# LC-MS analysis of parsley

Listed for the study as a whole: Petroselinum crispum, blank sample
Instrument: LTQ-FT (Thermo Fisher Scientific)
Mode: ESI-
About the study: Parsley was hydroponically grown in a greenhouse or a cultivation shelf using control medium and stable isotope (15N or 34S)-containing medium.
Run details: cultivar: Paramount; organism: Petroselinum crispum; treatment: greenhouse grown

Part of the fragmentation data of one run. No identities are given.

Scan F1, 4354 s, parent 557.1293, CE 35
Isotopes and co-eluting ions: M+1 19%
513.0331=100
469.2592=5
511.1624=5
349.1544=4
327.3646=4
538.9404=4

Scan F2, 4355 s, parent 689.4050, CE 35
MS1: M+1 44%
605.3608=100
580.9878=90
671.1551=48
644.2186=37
667.5728=29
642.6312=29
643.5007=26
587.1915=25
645.3803=23
603.1199=22
669.6478=20
629.3602=20
597.4224=18
553.1419=17
588.2383=16
631.3735=14
659.1276=14
613.1290=13
479.5401=13
432.8350=12
314.1082=12
625.3349=12

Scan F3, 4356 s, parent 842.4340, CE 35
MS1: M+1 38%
610.3438=100
592.3542=47
758.2438=28
776.2970=27
264.1814=15
356.2954=12
824.2997=9
526.1942=9
798.0521=7
772.0406=6
611.3077=5
374.2297=5
253.1891=5
308.9044=5
752.4133=5
289.9967=5

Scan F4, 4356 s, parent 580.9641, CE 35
537.3764=100
281.0192=17
563.4503=16
493.3819=15
331.2345=11
539.7471=10
318.9674=9
381.1248=8
405.1594=7
536.3245=6
370.1769=5
496.6509=5
416.3146=4
430.8217=4
269.1165=4
348.4326=4

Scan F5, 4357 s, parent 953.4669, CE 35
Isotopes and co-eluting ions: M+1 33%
909.4722=100
822.4711=99
866.3845=90
935.4468=11
562.4305=10
892.4572=9
891.4612=9
848.5985=8
544.2786=7
351.3339=7
631.3314=6
675.3035=5
572.4162=5
649.2559=5

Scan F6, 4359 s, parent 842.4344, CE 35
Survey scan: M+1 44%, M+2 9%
610.2557=100
776.4944=33
592.3168=30
758.3965=25
264.2474=21
374.2599=14
280.2747=9
775.7818=9
355.9980=7
249.2621=6
810.3865=5
526.3057=5
644.2156=5
574.1483=4

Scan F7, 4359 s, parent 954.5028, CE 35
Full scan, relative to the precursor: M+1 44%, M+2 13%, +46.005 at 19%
867.3727=100
936.3767=67
849.4901=52
910.4905=48
823.5527=31
325.2530=30
561.1882=13
543.1752=12
308.2380=7
306.9976=7
544.2571=6
822.4683=6
893.6177=5

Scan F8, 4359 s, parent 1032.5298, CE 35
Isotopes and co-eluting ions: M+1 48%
306.0833=100
1013.8489=14
757.3478=8
707.1514=6
996.8885=5
699.5259=5
1014.6682=5
702.0574=4

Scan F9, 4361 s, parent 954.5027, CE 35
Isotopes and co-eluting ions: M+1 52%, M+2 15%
867.4110=100
936.3693=68
849.4557=57
910.3826=54
325.1967=32
823.2980=21
543.3043=13
893.1227=13
308.2357=9
561.1268=6
307.1838=6
792.4896=5
692.5950=4
587.4418=4

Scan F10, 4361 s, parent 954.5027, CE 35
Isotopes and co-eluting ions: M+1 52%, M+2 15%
868.3438=100
937.3306=72
911.5247=40
850.4904=35
325.2694=28
894.3890=21
326.2911=17
824.1526=16
543.2104=14
544.3503=14
588.3143=12
836.2904=12
849.6349=9
562.6172=7
351.3366=7
561.7245=6
546.2931=5
633.3880=5
895.4604=4

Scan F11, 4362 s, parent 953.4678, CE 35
822.4197=100
909.4955=83
866.4243=83
935.4047=16
544.1285=8
649.2233=7
848.3316=7
867.3106=7
791.0139=6
351.3112=6
395.3231=5
907.2534=5
631.3721=5
308.1381=4

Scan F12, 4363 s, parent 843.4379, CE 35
611.2373=100
593.3431=45
759.5444=42
610.3812=33
825.6929=27
758.5098=19
264.0873=18
789.5896=17
375.2468=15
526.5268=11
374.0683=10
797.3478=9
799.8267=9
799.0936=9
516.9010=8
249.2190=8
592.4282=8
810.8076=8
509.2751=7
530.2305=7
512.2932=7
281.0098=6

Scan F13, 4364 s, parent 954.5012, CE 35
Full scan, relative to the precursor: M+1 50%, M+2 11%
868.4066=100
937.5005=80
850.3002=57
911.2762=35
325.2324=31
824.4382=18
326.3028=12
544.2612=11
867.4250=11
543.3162=10
562.5552=9
561.4048=8
894.3461=7
545.2921=7
836.8096=7
807.4487=6
793.6540=5
308.0849=5

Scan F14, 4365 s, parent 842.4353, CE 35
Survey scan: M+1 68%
611.3887=100
610.3595=58
593.2301=42
777.4148=36
374.2107=24
821.2540=19
561.3807=17
355.7745=17
825.2122=16
325.1233=15
264.2964=14
797.4797=13
799.9435=13
711.0645=12
545.3467=11
280.2496=10
799.1011=10
612.4056=9
265.1411=9
592.0604=9
756.2497=8
775.5807=8

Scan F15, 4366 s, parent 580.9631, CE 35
537.2488=100
493.4443=29
563.1744=5

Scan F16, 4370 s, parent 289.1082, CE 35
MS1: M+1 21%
245.2277=100
201.1661=82
217.2166=78
227.1804=25
199.2065=10
271.1568=9

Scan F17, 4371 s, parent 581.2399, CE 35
537.2471=100
493.2802=29

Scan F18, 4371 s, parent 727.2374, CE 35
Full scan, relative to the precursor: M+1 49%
551.2878=100
519.1763=27
712.1800=11
325.2426=10
663.0007=8
643.1237=8
705.0953=8
565.3462=4

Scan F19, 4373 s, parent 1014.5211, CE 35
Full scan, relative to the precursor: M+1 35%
306.1314=100
996.2762=22
885.4819=22
953.5620=20
954.5321=11
896.4755=10
729.7546=9
641.1483=9
411.9786=8
874.6588=7
808.4697=7
894.2926=5
431.2841=5
687.1591=5
467.1882=5
736.8447=5
970.3297=5

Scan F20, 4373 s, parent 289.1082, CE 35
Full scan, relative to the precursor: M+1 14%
245.1542=100
201.1522=89
217.1543=89
227.0888=30
271.1749=13
199.1357=10
189.1768=7

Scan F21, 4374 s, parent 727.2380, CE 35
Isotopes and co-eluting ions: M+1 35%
551.1818=100
519.2967=19
709.3610=11
682.6962=9
663.0956=8
712.0709=8
533.3364=6
537.3586=6
565.5330=5
681.0259=5
521.2443=4

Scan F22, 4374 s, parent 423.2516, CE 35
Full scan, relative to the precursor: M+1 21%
256.2589=100

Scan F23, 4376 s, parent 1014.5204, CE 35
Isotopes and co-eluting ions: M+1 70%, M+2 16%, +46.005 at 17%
306.2452=100
954.3584=22
996.1135=17
895.9585=14
952.8480=11
288.0602=10
970.0359=8
896.8961=6
996.7532=6
904.8344=6
951.3577=6
824.0653=5
967.7732=5
997.7031=4
957.6289=4
862.3735=4

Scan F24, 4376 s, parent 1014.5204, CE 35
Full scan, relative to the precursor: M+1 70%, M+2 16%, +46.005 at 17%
306.0734=100
971.5420=67
897.4286=57
307.1597=53
953.3115=49
955.4087=45
941.7296=19
999.1489=17
507.4079=15
993.0975=14
997.5117=14
684.7568=12
996.3605=12
979.1901=11
850.3837=11
883.8983=11
712.7022=10
845.4777=7
838.8960=7
605.0095=7
536.8739=6
457.0133=4

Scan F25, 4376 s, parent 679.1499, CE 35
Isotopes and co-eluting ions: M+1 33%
635.1177=100
661.2462=7
581.3348=7
599.5374=6
633.2635=4

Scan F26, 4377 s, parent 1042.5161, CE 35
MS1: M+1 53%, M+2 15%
997.9392=100
306.0813=90
957.9950=85
1024.2876=34
926.2482=27
487.3997=27
1020.4729=26
515.4158=25
880.4562=24
917.6149=23
831.1119=21
698.3479=20
980.5703=18
898.1459=14
924.1453=12

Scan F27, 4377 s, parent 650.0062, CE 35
604.4166=100
606.2561=88
605.4127=35
633.3771=28
588.0131=25
319.1613=24
569.7248=18
589.3980=16
524.4470=15
405.2517=14
264.9707=14
612.1443=13
618.3130=13
365.0172=13
415.3339=11
573.6475=9
607.0706=9
403.9294=9
586.1851=9
544.9558=8
565.6710=7
614.2803=6

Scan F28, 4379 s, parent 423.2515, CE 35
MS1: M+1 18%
255.3099=100

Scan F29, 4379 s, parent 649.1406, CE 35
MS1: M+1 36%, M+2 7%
605.1613=100
631.5110=5
589.2320=4
361.2393=4

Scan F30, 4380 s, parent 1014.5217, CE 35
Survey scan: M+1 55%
306.1265=100
307.2410=25
997.4246=21
968.8778=14
971.9344=14
730.4912=13
996.6879=9
603.4375=9
994.9380=7
289.1364=7
971.2844=7
999.0291=6
423.3621=6
947.0757=6
893.8577=5
803.4009=5
916.3999=5
693.5740=4
937.3523=4

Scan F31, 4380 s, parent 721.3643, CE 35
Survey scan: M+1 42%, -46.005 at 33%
675.2177=100
484.5425=45
397.2560=29
703.3364=21
277.1791=19
663.1887=14
333.1465=13
672.9457=12
491.2681=11
635.0923=11
557.1879=9
661.4775=8
473.2990=7
677.2523=6
497.3127=6
603.1135=6
681.2729=6
657.7073=5
592.9640=5
377.0835=5
502.4412=5
685.4611=4

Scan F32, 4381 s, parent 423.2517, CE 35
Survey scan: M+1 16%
255.2509=100

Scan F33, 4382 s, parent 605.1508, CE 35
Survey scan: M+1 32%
269.1441=100
563.1532=74
473.2715=36
545.1428=34
311.2083=6
443.1536=4

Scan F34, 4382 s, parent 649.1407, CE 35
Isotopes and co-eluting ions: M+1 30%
605.2423=100
594.4975=7

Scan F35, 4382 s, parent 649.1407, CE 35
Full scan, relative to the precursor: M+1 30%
606.1166=100
604.3232=30
631.7876=10
632.4280=5
576.1334=4
429.4306=4

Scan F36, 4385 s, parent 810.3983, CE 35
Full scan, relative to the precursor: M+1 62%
537.4230=100
272.0335=75
792.2264=16
306.2943=9
455.4433=9
254.2168=6
564.2138=6
566.4800=5
519.1389=5
451.0983=5
736.5944=5
510.2014=5
748.3357=5
792.9805=5
725.6860=4
750.5774=4
480.0401=4

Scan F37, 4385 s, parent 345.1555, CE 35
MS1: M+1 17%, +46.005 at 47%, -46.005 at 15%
183.1065=100
160.9576=66
327.2400=61
301.0385=40
280.9396=19
311.2805=11
285.1061=10
101.0515=8
283.1975=7
146.9498=7
309.2730=6
158.8146=6
257.2759=6
328.3123=4
119.0803=4
113.0146=4
271.1579=4

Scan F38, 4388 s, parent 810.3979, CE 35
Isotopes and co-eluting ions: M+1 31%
537.2676=100
272.1602=88
455.2659=61
734.0179=16
726.0757=14
306.3608=12
254.0504=12
746.6341=12
651.2107=11
778.3679=11
498.2706=10
791.6185=9
793.9922=7
581.0688=7
723.2476=7
490.4293=6
667.6620=5
538.5701=5
513.5885=5
720.1246=5
454.0443=5
775.7982=5

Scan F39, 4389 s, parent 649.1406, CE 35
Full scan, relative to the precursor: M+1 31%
606.2033=100
604.4105=43
631.3316=17
603.5369=14
613.7492=12
494.2639=11
325.2745=10
459.3303=10
605.5070=7
489.9893=7
602.1271=7
452.3004=7
430.9315=7
516.8658=6
564.0085=6
563.0612=6
553.3504=5
588.4647=5
473.9410=5
255.1467=5
592.5309=4
394.9787=4

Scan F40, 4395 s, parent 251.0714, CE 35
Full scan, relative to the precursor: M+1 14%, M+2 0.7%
223.1452=100
207.0908=80
208.1017=64
222.0908=51
224.1733=27
209.1332=12
179.1839=11
148.9668=10
193.0437=9
180.0672=8
206.1274=7
181.0524=7

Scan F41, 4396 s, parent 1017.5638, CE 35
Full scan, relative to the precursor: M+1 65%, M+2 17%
1000.6163=100
895.8020=60
931.0415=58
885.3219=48
955.4501=37
996.6196=37
994.6285=31
706.9955=26
998.2073=24
929.7600=23
308.1239=21
545.5244=20
912.4360=19
886.5321=19
853.0981=16
894.9176=16
673.4150=16
846.2289=15
791.2526=15
452.6582=11

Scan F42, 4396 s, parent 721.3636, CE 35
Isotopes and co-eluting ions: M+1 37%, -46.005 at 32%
675.2266=100
397.0765=29
674.6094=6
484.3480=6
703.3101=5
470.3993=4
469.4278=4

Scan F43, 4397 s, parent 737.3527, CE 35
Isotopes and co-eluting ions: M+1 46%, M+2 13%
251.1033=100
677.3105=35
587.2602=18
693.5461=11
703.6694=9
603.2580=8
473.3109=8
588.2097=7
565.4616=6
407.4872=6
674.4213=5
718.5205=5
692.8204=5
716.8939=4
356.2595=4
425.2532=4

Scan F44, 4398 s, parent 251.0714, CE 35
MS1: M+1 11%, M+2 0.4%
223.0823=100
208.0690=94
207.1330=86
222.1125=42
224.2045=28
209.1842=24
206.0695=20
180.0794=17
181.1643=14
179.0297=13
149.0559=11
194.1189=9

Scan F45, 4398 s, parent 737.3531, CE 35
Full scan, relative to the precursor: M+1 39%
251.1038=100
677.2938=23
401.2772=15
587.4402=15
605.4617=14
269.1142=6
547.5394=5
695.1865=5
616.8743=5
691.0469=5
701.3669=4
647.9152=4
625.3380=4

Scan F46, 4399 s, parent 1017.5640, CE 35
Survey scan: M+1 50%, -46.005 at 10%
1000.4337=100
886.6317=59
855.5481=50
895.6517=44
973.5002=36
929.8372=31
911.3190=21
999.2853=17
673.2303=15
997.0840=14
852.1691=12
967.5653=11
955.3588=9
744.2618=7
852.8782=7

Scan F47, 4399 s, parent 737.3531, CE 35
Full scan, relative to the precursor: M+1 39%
251.1236=100
631.0544=54
252.1448=42
467.1887=15
629.4711=12
588.2571=10
540.3790=9
690.9327=9
382.0779=8
390.9777=8
281.2738=8
680.4122=7
691.9513=7
719.9688=6
346.1624=6
654.1024=5
486.4681=5
606.3300=5
575.4484=5
619.3442=5
661.8127=5
301.3463=5

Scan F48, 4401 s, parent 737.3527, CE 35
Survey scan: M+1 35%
251.1649=100
252.1350=50
678.1341=35
719.9888=32
606.0807=30
631.0718=23
692.6624=20
678.9008=19
401.1325=16
406.2317=15
693.5693=13
354.2680=11
690.8828=11
691.5174=10
695.8368=10
703.4672=9
664.1662=9
459.4189=9
588.0452=8
476.4719=8
482.2808=7
402.3037=7

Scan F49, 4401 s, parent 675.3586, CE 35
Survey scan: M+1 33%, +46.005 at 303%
397.2531=100
415.2051=35
305.1313=8
235.0493=6
287.0519=6

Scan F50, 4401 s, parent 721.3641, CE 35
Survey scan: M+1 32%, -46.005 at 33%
676.3334=100
675.1358=21
397.2094=18
682.0280=6
588.4715=4

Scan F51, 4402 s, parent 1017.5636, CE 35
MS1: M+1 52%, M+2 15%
931.0513=100
974.3599=63
1001.6456=61
803.2804=54
912.5339=48
887.8512=28
766.5626=27
890.4480=27
728.1927=25
786.2810=21
838.0594=18
926.6609=18
660.3730=18
885.5072=17
900.4642=17
685.2368=16
606.1601=15
758.3804=15
809.9951=14
411.4389=11

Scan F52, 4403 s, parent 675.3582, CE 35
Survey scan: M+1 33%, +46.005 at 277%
397.1525=100
415.2515=38
305.1844=5
235.0485=4

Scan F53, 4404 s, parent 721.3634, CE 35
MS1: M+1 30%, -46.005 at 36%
676.2586=100
675.2496=38
397.2255=19
703.4643=7
398.3123=5

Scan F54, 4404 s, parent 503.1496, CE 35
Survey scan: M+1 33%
485.2347=100
459.3156=43
457.3230=38
488.2947=34
376.4307=33
441.4522=32
475.2960=32
299.1790=29
430.8405=27
458.2849=23
418.2343=22
371.2833=20
250.2358=14
482.8621=13
399.0825=12
334.9083=11
367.2633=10
472.2497=9
413.4344=8
466.5081=8
323.2184=8
404.9497=6

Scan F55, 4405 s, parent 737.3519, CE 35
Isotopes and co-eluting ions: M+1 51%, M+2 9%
252.2108=100
251.0652=95
695.4931=65
693.0949=64
489.0839=59
721.5524=47
631.1965=42
443.3514=40
664.9747=35
403.4833=34
471.4484=32
581.5399=29
270.2310=26
651.3347=26
577.1919=24
706.8652=24
679.3328=24
461.0793=22
677.3719=20
697.7014=19
428.9779=17
455.4194=17

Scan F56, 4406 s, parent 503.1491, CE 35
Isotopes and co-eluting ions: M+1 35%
485.2989=100
459.3529=91
488.0581=64
457.0155=62
175.1853=33
483.0573=31
253.2787=29
425.1829=28
359.2926=27
357.1417=26
441.5159=26
467.0677=24
213.1272=24
443.4238=22
216.9906=21
179.1995=21
251.1216=19
347.2936=18
399.0645=18
390.4135=17
475.5495=17
235.0729=17

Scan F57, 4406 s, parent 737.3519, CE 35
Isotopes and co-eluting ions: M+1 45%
721.1984=100
630.9872=91
695.5486=63
487.4445=49
549.3114=49
488.9402=41
693.2832=39
708.5892=36
578.4193=36
412.9658=33
482.5656=33
676.2056=32
696.8374=30
253.2991=29
498.3355=27
450.5440=25
677.4160=25
643.4754=22
654.7086=21
547.2029=19
623.2250=19
602.9796=17

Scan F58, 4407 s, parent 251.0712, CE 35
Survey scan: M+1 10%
225.0796=100
160.9718=95
112.9918=90
224.0667=82
209.0831=71
210.0953=64
223.2152=36
100.9108=36
207.1385=32
179.0006=30
182.0266=20
143.1838=18
118.9143=17
88.9153=15
194.1091=14
195.1146=12
130.9078=10
237.1959=9
238.1689=8
105.8943=8
234.9328=7
181.1203=7

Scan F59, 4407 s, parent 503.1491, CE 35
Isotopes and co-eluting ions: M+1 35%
458.2142=100
485.5541=77
251.2307=76
489.2538=75
399.4724=59
335.8513=53
415.4102=51
443.4547=51
435.8600=44
444.2269=44
471.1471=40
487.4848=38
433.1955=32
460.0466=32
299.2292=30
486.3051=30
267.3130=29
164.1829=27
389.2437=24
261.2896=23
458.9908=21
382.9520=18

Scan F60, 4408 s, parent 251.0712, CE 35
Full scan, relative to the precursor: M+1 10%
224.1193=100
209.1633=87
223.1646=87
208.0717=60
210.1373=46
161.0723=42
225.1478=40
207.1083=30
235.1070=20
179.0483=14
181.1216=13
100.9905=11
205.9787=9
149.1304=9
119.0239=7
195.9009=6
221.9801=6
169.0708=5
237.0816=5
130.9621=4
182.1375=4

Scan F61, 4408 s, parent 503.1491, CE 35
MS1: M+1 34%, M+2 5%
460.3453=100
457.9660=96
485.9522=65
413.4579=45
400.4848=42
271.9490=41
489.0770=41
436.1176=36
251.8939=33
249.8362=32
456.4650=28
260.2314=27
477.3899=27
286.1584=23
405.4844=22
461.2626=20
355.1107=20
410.8144=20
251.0231=18
486.9921=17
273.7457=17
419.2277=14

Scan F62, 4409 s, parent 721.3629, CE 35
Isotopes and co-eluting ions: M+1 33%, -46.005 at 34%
676.6795=100
677.3190=81
398.3351=19
705.5869=14
471.2541=12
675.0554=11
679.3295=8
634.4436=8
470.5281=8
589.5182=5
561.0705=5
567.3138=5
415.3893=5
660.2115=5
574.9012=5
283.1464=5
639.2667=4
588.3837=4
486.5200=4

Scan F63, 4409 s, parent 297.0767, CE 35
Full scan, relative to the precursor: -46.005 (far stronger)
253.1981=100
182.9919=81
279.2637=57
184.0335=47
233.2158=21
282.3288=18
269.1119=17
281.0951=17
235.2612=14
191.1958=10
239.2529=8
181.0823=8
129.0823=8
267.0189=6
197.1973=5
222.8121=5
193.0492=5
131.0365=4
112.9436=4
